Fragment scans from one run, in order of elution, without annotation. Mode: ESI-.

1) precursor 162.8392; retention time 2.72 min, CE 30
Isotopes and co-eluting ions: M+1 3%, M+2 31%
big peaks (above 33% of base peak): [162.8392]
small peaks (below 8%): [44.9981, 59.0138, 60.0172, 73.0295, 74.0328, 85.0294, 91.0554, 119.0503]

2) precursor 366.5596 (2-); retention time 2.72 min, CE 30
big peaks (above 33% of base peak): [78.9591, 195.0454, 233.0112, 325.1072]
mid-size peaks (8-33%): [158.9257, 226.9532, 233.5132, 272.9575, 307.0987, 328.0473, 331.0938, 346.0570, 366.5590, 387.0621]

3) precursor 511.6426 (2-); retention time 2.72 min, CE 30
big peaks (above 33% of base peak): [128.0357, 467.1910, 802.3263, 846.3503, 944.3273]
mid-size peaks (8-33%): [167.0448, 329.1125, 353.1195, 379.8326, 468.1962, 546.5922, 722.1597, 829.3338, 983.3088]

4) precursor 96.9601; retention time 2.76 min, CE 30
big peaks (above 33% of base peak): [78.9590, 96.9601]

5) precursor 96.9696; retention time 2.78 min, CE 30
big peaks (above 33% of base peak): [78.9590, 96.9695]

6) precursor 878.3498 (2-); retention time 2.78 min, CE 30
big peaks (above 33% of base peak): [728.2856, 822.3382, 854.3389, 854.8364, 916.3909, 980.3906]
mid-size peaks (8-33%): [710.2748, 729.2894, 758.2940, 822.8381, 869.3425, 869.8424, 917.3972, 981.3907]

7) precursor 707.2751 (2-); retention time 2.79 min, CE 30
big peaks (above 33% of base peak): [566.1849, 742.3005]
mid-size peaks (8-33%): [372.1526, 556.2372, 567.1915, 596.2328, 612.3112, 654.2421, 654.7416, 685.3189, 685.8272, 724.2922, 725.2964, 743.3109]

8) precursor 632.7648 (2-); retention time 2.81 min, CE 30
big peaks (above 33% of base peak): [369.1886, 523.1803]
mid-size peaks (8-33%): [170.0576, 241.1301, 257.1257, 258.1088, 390.1419, 408.1534, 466.2052, 524.1838]
small peaks (below 8%): [239.1161, 278.0803, 354.1431, 370.1914]

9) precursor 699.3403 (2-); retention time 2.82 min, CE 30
big peaks (above 33% of base peak): [655.2675, 699.3340]
mid-size peaks (8-33%): [267.1472, 268.0593, 285.1571, 341.1539, 469.2039, 537.7020, 538.2009, 677.3267, 677.8301, 681.3377, 807.3441, 1076.4012]

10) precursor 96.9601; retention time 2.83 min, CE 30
big peaks (above 33% of base peak): [78.9590, 96.9601]

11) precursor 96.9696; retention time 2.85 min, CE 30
big peaks (above 33% of base peak): [78.9590, 96.9696]

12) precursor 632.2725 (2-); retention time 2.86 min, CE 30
big peaks (above 33% of base peak): [568.2735, 632.2711]
mid-size peaks (8-33%): [329.1468, 369.1892, 416.1971, 523.1786, 538.2628, 541.2510, 545.2398, 602.2609, 617.2483]
small peaks (below 8%): [299.1361, 481.2408, 614.2590]

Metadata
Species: Lacticaseibacillus casei
Acquired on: Thermo Orbitrap Exploris 120
Sample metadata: time: 2 hours; medium: MRS; genotype: wild type; method: negative ion mode, reversed phase; dose: 1.5 mM; treatment: hydrogen peroxide oxidative stress; material: bacterial cells
Dataset: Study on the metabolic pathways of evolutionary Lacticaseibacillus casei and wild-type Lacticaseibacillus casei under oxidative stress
